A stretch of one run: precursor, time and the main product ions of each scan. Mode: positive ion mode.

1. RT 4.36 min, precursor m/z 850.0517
m/z	808.007	809.015	478.887	319.938	262.949	313.176	85.057	157.099	269.134	172.079	779.423	717.705	434.810	321.108	661.981	751.646	185.046	290.000	292.105	359.094	397.038	445.277	837.324	147.051	722.911	788.893	295.094	464.009	469.814	400.161	659.308	84.044	247.927	518.244	732.964	185.137
rel_int	100	21	19	18	17	17	16	16	16	15	15	14	14	14	14	14	13	13	13	13	13	13	13	13	13	13	13	13	13	12	12	12	12	12	12	12

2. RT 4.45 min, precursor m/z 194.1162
m/z	194.119	135.045	97.065	139.055	115.002	137.095	150.899	147.083	80.986	170.984	171.939	140.074	113.944	172.080
rel_int	100	29	23	22	20	19	18	18	17	17	17	16	16	13

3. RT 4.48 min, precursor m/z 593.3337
m/z	343.163	344.170	184.072	591.320	124.999	104.108	590.305	212.131	245.121	574.304	121.100	323.032	377.663	466.232	572.284	136.073	137.097	370.034	413.129	561.569	326.172	391.469	285.160	345.182	185.075	338.205	373.041	382.896	386.790	415.041	226.948	251.116	509.073	211.118	264.122	284.151
rel_int	100	52	40	38	25	17	15	15	15	14	13	12	12	11	11	11	11	11	11	10	10	10	9	9	9	9	9	9	9	9	9	9	9	8	8	8

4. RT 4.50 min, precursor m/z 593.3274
m/z	184.074	591.319	343.164	344.168	285.156	470.260	345.180	590.309	164.066	211.122	346.175	335.216	124.996	126.024	558.671	468.252	574.327	104.107	166.085	407.095	591.172	258.083	491.013	339.023	469.260	86.093	239.119	286.162	416.194	479.187	535.292	212.156	334.962	373.389	530.606	541.877
rel_int	100	71	70	61	45	41	39	32	31	24	20	19	19	19	19	18	17	17	16	16	16	15	15	14	14	14	14	14	14	13	13	13	13	13	13	12

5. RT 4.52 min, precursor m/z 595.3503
m/z	595.353	345.181	184.071	470.268	592.327	593.330	574.317	346.184	104.106	301.120	327.107	124.995	174.878	106.028	238.144	335.983	221.111	485.571	286.148	378.190	310.091	471.276	134.062	433.181	225.136	281.232	297.106	442.396	450.065	576.306	215.966	271.113	376.925	393.140	503.293	86.094
rel_int	100	81	40	36	32	31	22	19	15	14	13	11	11	11	10	10	9	9	9	9	9	9	8	8	8	8	8	8	8	8	8	8	8	8	8	7

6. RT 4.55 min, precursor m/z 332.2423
m/z	332.245	85.028	255.156	149.063	217.132	145.053	103.036	295.201	285.039	167.089	210.972	193.022	286.864	144.104	243.154	257.160	264.960	284.961	259.133	120.045	150.139	265.098	116.946	157.023	313.110	184.072	184.130	216.121	277.146	128.985	184.034	218.105	230.995	233.024	322.958	302.128
rel_int	100	18	7	5	5	5	5	4	4	3	3	3	3	3	3	3	3	3	3	3	3	3	2	2	2	2	2	2	2	2	2	2	2	2	2	2

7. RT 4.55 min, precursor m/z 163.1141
m/z	163.113	137.054	161.039	119.046	149.066	103.038	155.087	102.943	159.029	122.023	107.076	145.063	107.019	127.090	118.063	121.025	99.057
rel_int	100	64	49	39	33	29	28	24	24	24	23	20	19	19	14	14	7

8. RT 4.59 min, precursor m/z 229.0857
m/z	229.087	183.078	212.163	184.078	168.057	139.056	169.067	190.124	161.010	205.078	142.084	145.933	149.068	154.080	193.036	123.117	145.059	158.072	187.079	105.035	147.047	152.058	185.089	210.039	109.100	128.948	84.959	115.037	173.059	141.068	172.948	186.956	114.965	179.967	194.149	195.138
rel_int	100	90	19	17	14	11	10	9	8	8	8	7	7	7	6	6	6	6	6	6	5	5	5	5	5	5	5	5	5	5	5	5	5	5	5	5

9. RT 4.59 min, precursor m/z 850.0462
m/z	807.998	809.004	809.052	129.100	543.970	473.268	183.061	248.913	357.134	362.839	470.263	717.009	325.251	734.592	375.232	298.183	675.973	848.434	344.205	601.145	466.243	199.109	718.431	412.163	691.001	822.133	167.116	245.934	494.775	568.140	162.897	243.935	179.117	325.154	418.983	807.698
rel_int	100	28	20	18	17	16	13	13	13	13	13	13	12	12	12	11	11	11	11	11	11	10	10	10	10	10	10	10	10	10	9	9	9	9	9	9

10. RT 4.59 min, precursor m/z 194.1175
m/z	194.119	138.069	117.039	135.047	161.035	147.118	89.053	191.152	170.949	116.995	171.030	156.946	93.068	130.944	170.039	134.885	139.996	171.076	175.024
rel_int	100	20	20	19	17	17	16	16	15	12	12	11	11	10	10	9	9	7	7

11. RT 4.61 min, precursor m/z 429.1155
m/z	429.119	185.100	392.257	374.087	259.058	228.979	369.191	332.051	113.062	186.833	331.038	341.219	420.087	242.134	141.070	194.974	229.082	104.067	120.081	187.139	379.099	388.878	403.212	123.083	155.068	173.015	295.188	353.195	184.042	187.077	297.053	332.189	366.165	260.987	426.350	241.043
rel_int	100	22	20	19	18	17	17	16	15	15	15	15	15	14	14	14	14	13	13	13	13	13	13	13	13	13	13	13	13	13	13	13	13	12	12	12

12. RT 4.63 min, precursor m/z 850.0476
m/z	808.005	850.050	835.670	194.000	248.908	404.145	250.815	785.030	757.425	129.101	496.979	491.799	611.562	301.956	693.947	240.142	257.117	740.987	120.083	221.953	338.859	570.099	466.913	173.108	421.040	528.217	359.952	643.341	685.059	695.476	753.488	207.109	241.078	365.075	480.303	765.442
rel_int	100	20	17	16	15	14	13	12	12	12	11	11	11	10	10	10	10	10	10	10	10	10	10	9	9	9	9	9	9	9	9	9	9	9	9	9

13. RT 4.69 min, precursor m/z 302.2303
m/z	302.233	85.028	243.162	84.082	225.106	283.262	109.100	130.089	241.134	210.933	243.010	121.064	144.095	113.135	225.125	242.228	199.098	253.143	160.933	265.035	171.027	295.793	197.133	186.971	213.053	166.914	145.048	184.072	257.250	270.961	247.065	280.033	297.323	242.943
rel_int	100	40	33	12	11	10	10	9	9	9	9	9	9	8	8	8	8	8	8	8	8	8	7	6	6	6	5	5	5	5	5	4	3	3

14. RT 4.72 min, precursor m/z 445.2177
m/z	445.222	271.134	331.221	87.099	427.136	124.994	265.093	255.100	223.088	95.045	265.128	314.967	272.129	427.067	114.092	208.938	196.122	267.963	195.028	248.972	425.153	443.191	107.084	389.269	193.929	271.106	213.168	401.242	184.941	219.924	366.971	112.921	159.034	393.267	429.290	210.075
rel_int	100	29	26	25	25	24	23	22	22	21	18	18	18	18	17	17	17	17	17	17	17	17	16	16	15	15	14	14	14	14	14	13	13	13	13	12

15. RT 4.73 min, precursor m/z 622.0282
m/z	622.030	540.010	477.991	289.944	475.994	227.922	413.976	243.941	248.918	245.935	241.945	351.961	455.985	184.072	267.942	393.970	272.125	311.948	274.932	309.949	349.960	468.802	224.919	414.971	246.918	620.251	291.950	254.922	287.948	285.950	290.014	394.958	479.198	228.909	275.103	415.965
rel_int	100	11	4	4	3	3	3	3	3	2	2	2	2	2	2	2	2	2	2	2	2	2	2	2	2	1	1	1	1	1	1	1	1	1	1	1

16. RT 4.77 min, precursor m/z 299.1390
m/z	299.140	181.085	207.096	249.116	159.107	179.067	218.090	95.083	149.096	211.024	229.959	281.148	85.029	239.116	240.995	250.064	137.132	226.107	149.025	219.970	268.987	271.143	211.095	86.031	164.112	177.102	98.975	158.952	179.149	209.935	253.128	268.103	283.163	184.096	277.093	194.093
rel_int	100	15	15	15	13	13	13	12	12	12	11	11	11	11	10	10	10	10	10	10	10	10	9	9	9	9	9	9	9	9	9	9	9	8	8	8

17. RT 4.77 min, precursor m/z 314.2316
m/z	314.228	85.029	299.140	109.097	255.168	312.221	253.110	219.993	211.097	213.097	283.106	287.135	209.086	255.122	185.023	165.011	153.129	271.139	175.070	152.120	157.102	86.032	181.087	239.129	241.093	167.070	118.924	244.022	135.120	211.066	248.048	125.140	212.143	290.981	197.102	201.120
rel_int	100	32	26	25	22	20	19	19	19	18	18	17	16	16	15	15	14	14	13	12	12	12	12	11	11	11	11	11	10	10	10	10	10	10	10	10

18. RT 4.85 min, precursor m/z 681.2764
m/z	299.137	429.171	681.281	430.163	271.144	530.206	225.100	226.073	487.254	269.102	186.124	156.947	231.109	505.672	430.431	427.210	285.118	312.957	376.454	516.302	234.165	284.126	413.201	586.129	197.123	224.106	295.140	524.312	631.236	215.069	300.137	332.226	504.279	313.345	424.252	434.203
rel_int	100	31	18	17	16	12	12	12	12	11	11	10	10	10	10	10	9	9	9	9	9	9	9	9	8	8	8	8	8	8	8	8	8	8	8	8

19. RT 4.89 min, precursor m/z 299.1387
m/z	299.140	253.192	197.110	225.073	210.079	211.126	164.014	240.120	253.130	257.256	231.143	151.041	257.139	268.038	165.087	133.032	195.119	257.210	135.077	167.074	241.956	249.086	259.121	209.071	160.008	212.106	212.155	239.119	249.121	85.027	144.102	179.070	196.104	227.106	134.985	168.137
rel_int	100	18	17	17	16	15	14	13	13	12	12	11	11	11	10	10	9	9	9	9	9	9	9	8	8	8	8	8	8	7	7	7	7	7	7	7

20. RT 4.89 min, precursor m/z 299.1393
m/z	299.136	239.116	239.054	257.124	239.135	141.023	249.120	221.118	253.023	216.902	238.124	279.241	121.053	146.998	239.075	85.066	125.102	183.090	187.146	205.041	240.128	99.045	215.027	167.067	218.118	222.084	224.096	245.228	121.064	279.089	179.073	225.099	239.162	269.145	294.945	253.057
rel_int	100	20	16	13	13	12	12	11	10	10	10	10	9	9	9	9	9	9	9	9	9	8	8	8	8	8	8	8	8	8	8	8	8	8	8	7

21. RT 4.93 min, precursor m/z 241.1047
m/z	241.106	159.966	183.147	205.959	220.041	223.131	225.159	181.117	197.154	229.104	185.003	189.164	147.013	189.038	200.001	196.065	164.082	176.023	199.016	149.128	183.018	113.967	212.094	237.163	237.995	198.975	232.091	85.965	139.107	142.070	172.994	129.078	199.953	207.027
rel_int	100	16	14	12	9	9	8	8	8	8	7	7	7	7	7	7	7	7	6	6	6	6	6	6	6	6	6	6	6	6	5	5	4	4

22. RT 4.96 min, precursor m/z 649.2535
m/z	647.274	299.139	514.180	329.145	253.100	313.115	255.112	271.111	184.072	314.124	283.104	104.105	629.269	325.115	299.095	317.105	561.251	195.082	151.006	408.937	325.073	396.195	198.088	301.119	497.578	295.105	279.112	516.193	581.637	285.111	395.062	355.089	385.087	242.101	282.129	337.164
rel_int	100	87	65	61	57	56	45	41	34	32	32	30	30	29	25	23	23	23	22	22	22	21	20	20	20	20	19	19	19	18	18	18	18	17	17	17

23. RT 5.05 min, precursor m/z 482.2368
m/z	306.207	307.206	151.078	289.177	482.237	480.226	185.094	291.119	373.201	263.011	175.077	275.129	176.887	273.085	117.065	137.103	315.149	412.083	104.105	121.102	240.973	464.170	113.134	168.118	269.136	330.194	440.975	171.083	214.979	217.084	93.046	445.027	452.257	139.111	196.176	229.155
rel_int	100	29	20	16	13	12	12	10	10	10	9	9	8	8	8	8	7	7	7	7	7	7	7	7	7	7	7	6	6	6	6	6	6	6	6	6

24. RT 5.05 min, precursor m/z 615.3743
m/z	184.072	367.299	385.310	159.115	104.108	185.077	299.145	480.209	285.122	227.129	269.934	183.111	409.064	413.970	512.322	403.315	557.235	260.130	271.208	612.301	278.216	166.049	400.921	444.143	227.922	279.109	287.957	215.145	159.136	199.146	255.103	422.276	479.208	117.090	141.018	225.192
rel_int	100	49	47	47	46	38	36	33	25	22	21	21	20	18	18	18	18	17	17	17	16	16	16	16	15	15	15	14	14	14	14	14	14	14	14	14

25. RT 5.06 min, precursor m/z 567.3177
m/z	355.263	356.270	353.242	184.075	145.104	81.068	164.105	443.128	318.227	147.112	307.238	205.087	210.959	266.918	171.118	231.103	161.135	488.815	543.220	104.106	236.946	337.139	371.228	392.180	482.131	545.217	211.936	536.891	123.068	240.911	279.093	424.246	425.124	159.118	189.006	233.153
rel_int	100	56	37	34	27	23	23	21	20	19	18	16	16	16	15	15	14	14	14	14	14	14	14	14	14	14	13	13	13	13	13	13	13	12	12	12

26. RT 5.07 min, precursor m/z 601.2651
m/z	601.270	184.075	299.133	301.151	303.133	583.251	284.114	285.116	270.105	598.319	447.032	104.107	431.176	244.128	313.115	300.133	460.169	227.110	282.118	507.997	189.160	433.795	225.106	252.839	272.148	392.103	439.181	201.048	262.114	292.943	467.254	295.007	297.130	298.119	499.287	239.115
rel_int	100	95	75	56	33	27	26	24	21	21	20	18	18	17	17	16	16	16	16	16	15	15	15	15	15	15	14	14	14	14	14	13	13	13	13	13

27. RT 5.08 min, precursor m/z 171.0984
m/z	171.098	128.027	139.109	146.998	149.941	111.116	154.018	131.929	122.021	95.085	153.128
rel_int	100	12	10	9	9	8	8	7	7	6	4

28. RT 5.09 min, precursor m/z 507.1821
m/z	443.148	505.205	444.156	173.015	485.172	371.076	231.979	364.193	182.089	445.140	138.911	231.948	343.134	398.993	464.149	104.991	250.100	405.088	443.198	99.116	161.096	261.104	425.130	308.857	429.222	464.249	133.097	309.148	251.175	252.960	359.104	124.996	292.127	329.177	378.933	173.099
rel_int	100	59	56	37	31	26	23	23	23	22	21	21	21	21	21	20	20	20	20	20	20	19	18	18	18	18	17	17	17	17	17	16	16	16	16	16

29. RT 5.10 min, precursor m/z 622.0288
m/z	622.027	448.306	355.261	540.006	449.308	309.256	558.016	455.987	337.252	430.302	415.973	325.116	329.958	289.945	475.985	248.918	145.099	288.937	261.182	477.991	373.278	393.963	164.958	478.986	310.263	373.956	228.908	291.899	228.143	104.104	227.923	290.927	333.947	184.073	281.185	308.130
rel_int	100	39	14	10	8	7	7	6	5	5	5	4	4	4	4	4	3	3	3	3	3	3	3	2	2	2	2	2	2	2	2	2	2	2	2	2

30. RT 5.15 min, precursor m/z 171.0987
m/z	171.099	151.063	119.047	102.949	105.954	152.055	167.029	125.093	111.079	111.946	125.132	132.006	153.088	128.984
rel_int	100	13	11	8	8	7	7	7	6	6	5	5	5	4

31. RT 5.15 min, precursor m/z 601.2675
m/z	184.072	299.137	582.328	125.003	598.307	564.319	104.105	601.266	303.136	565.309	363.921	565.346	285.143	542.855	146.099	443.215	568.290	203.049	133.103	212.975	245.131	223.020	511.193	142.939	557.289	208.112	300.149	537.293	386.943	471.236	192.065	223.144	260.878	296.210	498.216	223.083
rel_int	100	84	54	40	38	38	35	29	22	17	16	14	13	13	13	13	13	12	12	12	12	12	12	11	11	11	11	11	11	11	10	10	10	10	10	10

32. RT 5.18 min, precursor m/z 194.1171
m/z	194.115	135.044	181.072	89.064	107.086	124.029	135.117	156.977	177.087	151.079	109.099	123.047	152.929	183.952	137.094
rel_int	100	33	26	19	18	18	16	16	15	15	13	13	12	11	9

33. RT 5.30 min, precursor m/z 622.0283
m/z	622.031	540.009	245.934	477.987	558.011	393.973	274.930	351.962	269.935	290.929	475.990	225.929	227.920	252.934	411.976	476.984	248.911	287.951	212.917	167.023	534.847	413.978	169.002	248.981	254.924	185.087	289.939	183.113	448.729	456.123	374.970	620.261	84.083	247.939	167.960	154.044
rel_int	100	10	10	9	8	7	5	4	4	4	4	4	3	3	3	3	3	3	3	3	3	2	2	2	2	2	2	2	2	2	2	2	2	2	2	2

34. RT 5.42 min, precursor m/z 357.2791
m/z	357.280	81.070	232.103	225.103	143.082	198.112	256.101	355.262	313.219	321.252	80.947	177.170	227.162	252.957	95.083	135.115	136.964	342.879	218.073	279.118	125.093	181.118	203.085	278.972	299.191	146.062	173.134	179.161	250.163	283.157	121.097	299.141	150.140	161.127	184.973	197.069
rel_int	100	28	25	24	21	21	20	20	20	20	19	19	19	19	19	18	18	18	18	18	17	17	17	16	16	16	16	16	16	16	15	15	14	14	14	14

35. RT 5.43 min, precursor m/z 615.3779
m/z	184.073	403.318	440.341	385.306	145.087	104.103	227.925	85.026	386.308	383.333	145.109	125.004	454.188	526.267	326.937	185.073	583.265	162.083	284.204	521.026	161.136	231.169	256.051	393.157	441.343	157.104	164.958	209.078	352.132	86.098	298.992	414.306	189.162	540.009	189.103	212.909
rel_int	100	73	53	49	45	38	32	30	26	25	23	23	22	22	20	20	19	18	18	17	17	17	17	17	17	16	16	16	16	15	15	15	15	15	14	14

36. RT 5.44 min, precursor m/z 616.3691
m/z	616.368	184.074	287.947	141.017	455.982	441.341	253.194	393.962	267.944	421.365	269.932	164.962	226.924	227.925	439.345	327.969	373.971	165.089	249.926	130.093	289.935	290.078	125.995	335.126	135.115	363.184	167.075	171.114	229.923	237.967	614.315	113.022	309.950	401.336	468.005	413.986
rel_int	100	85	40	38	33	33	32	28	26	26	25	24	24	24	23	23	23	21	21	20	20	20	19	19	19	19	18	18	18	18	18	17	17	17	17	16

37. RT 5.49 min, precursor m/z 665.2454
m/z	529.206	315.136	530.207	461.157	511.192	631.241	187.086	190.083	334.113	215.079	282.107	188.073	443.151	253.094	241.094	243.113	86.100	104.109	269.093	345.118	233.094	251.116	255.113	294.119	595.292	120.082	297.093	467.204	301.119	328.235	654.263	136.072	84.040	220.023	494.284	316.022
rel_int	100	99	63	55	51	50	47	44	40	38	34	31	31	30	28	28	27	26	26	26	26	25	24	23	23	22	22	22	20	20	20	20	19	19	19	19

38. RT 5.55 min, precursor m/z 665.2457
m/z	315.135	333.109	315.102	129.101	511.202	188.069	215.082	334.115	529.205	530.198	226.121	233.101	443.143	243.115	501.222	251.119	299.144	269.088	232.080	341.112	189.084	161.071	316.135	335.197	184.073	268.971	629.239	189.123	241.100	120.086	338.097	449.282	174.044	188.092	268.122	281.098
rel_int	100	48	36	31	29	28	24	24	20	20	20	20	20	19	18	18	18	17	16	16	16	15	15	15	15	14	14	13	13	12	11	11	11	11	11	11

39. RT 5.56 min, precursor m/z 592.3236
m/z	184.074	592.328	104.107	114.052	285.132	413.162	523.102	387.167	588.920	185.077	294.087	570.956	460.206	168.135	413.278	83.014	92.058	133.973	166.068	574.330	251.111	339.290	461.328	140.011	129.058	201.120	246.924	418.077	133.085	284.131	328.167	558.181	221.120	419.139	109.063	124.991
rel_int	100	75	31	11	11	10	10	9	9	9	9	9	8	8	8	8	8	8	8	8	7	7	7	7	7	7	7	7	7	7	7	7	7	7	6	6

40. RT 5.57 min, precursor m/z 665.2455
m/z	315.095	315.134	333.113	631.251	205.097	188.071	316.102	529.218	233.085	632.239	665.240	663.254	189.099	129.098	161.076	660.956	206.104	334.121	528.200	496.151	611.962	399.148	511.191	294.108	267.091	295.076	174.087	371.156	647.259	663.337	400.159	659.708	300.116	377.107	166.081	493.066
rel_int	100	94	86	48	46	42	41	41	40	39	38	36	35	33	32	28	27	27	25	25	25	24	24	24	23	23	23	23	23	22	22	22	21	21	21	21

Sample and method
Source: Homo sapiens
Mass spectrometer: maXis 4G
Preparation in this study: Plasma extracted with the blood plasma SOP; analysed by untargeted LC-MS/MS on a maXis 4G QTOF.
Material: blood plasma
Clinical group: healthy
Study: Nobel twin study blood plasma
Keywords: blood, serum, twins, NAFLD, Cirrhosis
